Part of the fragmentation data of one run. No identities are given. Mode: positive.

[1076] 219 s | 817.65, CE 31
<productMz>270.19 274.22 302.20 330.21 341.18 369.23 387.19 388.23 403.13 431.07 448.14 449.11 583.33 584.40 594.03 604.41 624.32 649.10 656.43 658.02 673.28 696.22 697.36 701.29 731.75 750.14 750.97 759.06 760.15 794.53 799.37 800.19 801.39 802.57 805.30 808.73</productMz>
<abundance>12 5 5 11 5 7 54 7 12 10 39 7 67 17 17 6 9 12 5 21 14 16 8 5 4 12 11 100 53 4 23 33 11 4 5 5</abundance>

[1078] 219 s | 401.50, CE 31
<productMz>384.30 392.73</productMz>
<abundance>62 100</abundance>

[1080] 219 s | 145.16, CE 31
<productMz>85.10 86.15 99.08 103.15 127.05</productMz>
<abundance>100 6 4 4 54</abundance>

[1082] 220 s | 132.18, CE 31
<productMz>86.12</productMz>
<abundance>100</abundance>

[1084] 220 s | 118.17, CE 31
<productMz>72.09</productMz>
<abundance>100</abundance>

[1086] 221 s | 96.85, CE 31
<productMz>55.20 57.25 64.25 68.52 69.19 79.19 97.19</productMz>
<abundance>67 14 17 80 92 100 29</abundance>

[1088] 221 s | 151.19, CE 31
<productMz>107.06 108.39 109.15 122.08 123.12 124.11 130.12 131.09 132.08 133.14 134.17 149.15 151.17</productMz>
<abundance>53 4 7 13 36 8 8 61 100 40 7 9 7</abundance>

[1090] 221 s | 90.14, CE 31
<productMz>60.89 61.88 72.07 73.08 90.31</productMz>
<abundance>33 90 100 5 4</abundance>

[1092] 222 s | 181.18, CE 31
<productMz>132.34 133.13 134.11 135.13 149.01 162.00</productMz>
<abundance>4 57 100 26 4 3</abundance>

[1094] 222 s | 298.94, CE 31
<productMz>150.21</productMz>
<abundance>100</abundance>

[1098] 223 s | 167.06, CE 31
<productMz>120.09 121.13 123.17 134.32 135.06 138.14 139.14 149.06 150.10</productMz>
<abundance>100 16 3 3 24 5 4 14 14</abundance>

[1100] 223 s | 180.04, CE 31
<productMz>119.17 120.97 132.10 133.16 134.14 135.18 161.17 162.26 163.09</productMz>
<abundance>4 6 12 58 48 6 30 13 100</abundance>

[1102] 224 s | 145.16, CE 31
<productMz>85.13 86.18 99.10 103.09 127.03</productMz>
<abundance>100 6 4 5 55</abundance>

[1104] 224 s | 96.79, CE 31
<productMz>54.91 68.21 69.14 79.17</productMz>
<abundance>43 10 100 66</abundance>

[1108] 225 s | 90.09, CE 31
<productMz>57.16 61.21 61.96 72.12 73.16 90.17</productMz>
<abundance>3 32 60 100 9 3</abundance>

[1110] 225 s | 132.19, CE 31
<productMz>86.12</productMz>
<abundance>100</abundance>

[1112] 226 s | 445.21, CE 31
<productMz>229.68 251.47 273.52 295.42 414.73 428.20 436.69</productMz>
<abundance>4 6 6 7 3 100 29</abundance>

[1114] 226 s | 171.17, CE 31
<productMz>72.09 89.08 124.06 153.18</productMz>
<abundance>11 100 3 4</abundance>

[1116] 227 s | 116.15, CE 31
<productMz>70.09 84.09</productMz>
<abundance>100 6</abundance>

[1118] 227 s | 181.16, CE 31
<productMz>132.27 133.20 134.13 135.12 148.97 162.04</productMz>
<abundance>4 63 100 26 11 4</abundance>

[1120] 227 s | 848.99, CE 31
<productMz>335.26 416.22 516.31 527.26 534.15 543.35 544.15 551.17 561.17 562.10 578.33 579.27 580.28 598.90 632.95 633.63 641.91 642.60 672.26 673.29 689.28 690.27 691.27 698.50 699.15 700.03 707.28 708.27 748.14 761.62 767.69 783.79 827.38 828.42 831.30 837.17</productMz>
<abundance>12 17 11 7 12 15 17 14 22 29 8 53 12 9 53 40 65 34 15 18 46 75 21 95 54 8 100 39 34 10 75 22 21 8 10 67</abundance>

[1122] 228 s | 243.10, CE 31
<productMz>172.10 173.11 198.10 199.32 200.07 201.09 216.12 225.32 226.02 227.04 243.10</productMz>
<abundance>100 12 69 15 62 9 15 3 27 3 15</abundance>

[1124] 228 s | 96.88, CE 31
<productMz>51.28 55.20 67.23 68.14 69.20 79.17</productMz>
<abundance>4 18 9 12 100 45</abundance>

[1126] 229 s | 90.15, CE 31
<productMz>59.17 61.04 61.90 72.06</productMz>
<abundance>4 14 60 100</abundance>

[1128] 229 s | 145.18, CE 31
<productMz>85.13 86.12 99.18 103.12 127.07</productMz>
<abundance>100 6 5 5 58</abundance>

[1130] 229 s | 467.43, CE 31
<productMz>221.04 229.68 251.56 273.52 295.49 317.66 361.39 405.77 414.66 436.87 449.65 450.32 458.65 459.26</productMz>
<abundance>3 8 9 10 6 5 3 4 5 5 5 100 46 3</abundance>

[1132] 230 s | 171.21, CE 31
<productMz>72.11 89.08 125.12 153.17</productMz>
<abundance>10 100 6 7</abundance>

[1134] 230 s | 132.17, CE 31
<productMz>86.24</productMz>
<abundance>100</abundance>

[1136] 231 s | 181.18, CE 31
<productMz>132.28 133.18 134.13 135.14 149.09 162.00 163.05</productMz>
<abundance>4 61 100 25 13 4 3</abundance>

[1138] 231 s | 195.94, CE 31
<productMz>150.11 154.16 163.92 177.08 178.13 179.05</productMz>
<abundance>28 3 100 7 9 3</abundance>

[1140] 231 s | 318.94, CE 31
<productMz>141.11 150.31 151.16 167.12 188.33 194.20 199.04 203.57 214.33 221.36 234.17 244.17 248.74 259.20 261.34 262.10 263.23 271.18 272.16 273.13 274.32 276.18 277.07 286.15 287.14 288.12 290.11 291.24 296.63 298.13 299.11 300.22 301.24 302.27 305.47 309.74</productMz>
<abundance>30 7 11 7 5 7 6 7 7 9 8 8 10 5 15 8 20 10 38 15 8 9 7 17 11 9 18 13 6 9 16 100 95 20 5 11</abundance>

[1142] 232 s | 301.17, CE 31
<productMz>133.10 134.13 270.20 271.20</productMz>
<abundance>78 100 4 12</abundance>

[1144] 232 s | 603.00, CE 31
<productMz>301.22 302.08 303.07 304.10 341.19 433.31 445.11 449.13 455.31 472.53 500.45 504.13 516.38 518.26 523.71 541.72 543.38 557.17 559.44 561.57 567.72 570.50 572.20 573.83 574.44 575.62 579.68 581.43 583.34 584.26 585.05 585.90 588.90 591.54 593.10 594.14</productMz>
<abundance>44 100 65 11 6 9 6 5 9 9 6 5 7 11 6 6 5 5 8 10 6 17 18 11 7 7 8 10 17 30 16 8 5 8 6 12</abundance>

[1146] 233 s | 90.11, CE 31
<productMz>60.32 61.45 62.14 71.99 73.08</productMz>
<abundance>7 37 30 100 5</abundance>

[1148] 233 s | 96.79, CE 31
<productMz>55.17 67.23 69.11 78.04 79.27</productMz>
<abundance>37 19 100 9 61</abundance>

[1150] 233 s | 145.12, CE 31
<productMz>85.12 86.19 99.12 103.07 127.05</productMz>
<abundance>100 6 4 5 48</abundance>

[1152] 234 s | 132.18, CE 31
<productMz>86.13</productMz>
<abundance>100</abundance>

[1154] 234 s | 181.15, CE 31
<productMz>132.34 133.16 134.13 135.11 149.07 162.01 163.06</productMz>
<abundance>4 66 100 25 17 4 3</abundance>

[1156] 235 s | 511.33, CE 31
<productMz>177.16 221.04 229.80 251.62 265.09 273.67 295.57 317.54 339.56 361.34 450.28 458.84 480.87 493.69 494.38 502.68</productMz>
<abundance>4 8 12 17 4 18 11 7 4 3 3 13 10 7 100 5</abundance>

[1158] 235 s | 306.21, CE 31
<productMz>146.09 201.10 228.12 242.12 260.11 288.12 289.13</productMz>
<abundance>4 5 7 4 10 100 12</abundance>

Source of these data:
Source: Rattus norvegicus
Mass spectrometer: Thermo Q Exactive Orbitrap
Method: positive mode, reversed phase C18-PFP
Material: brain tissue
Run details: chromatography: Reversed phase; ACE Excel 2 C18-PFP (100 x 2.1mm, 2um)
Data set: Cocaine administration and withdrawal
Repository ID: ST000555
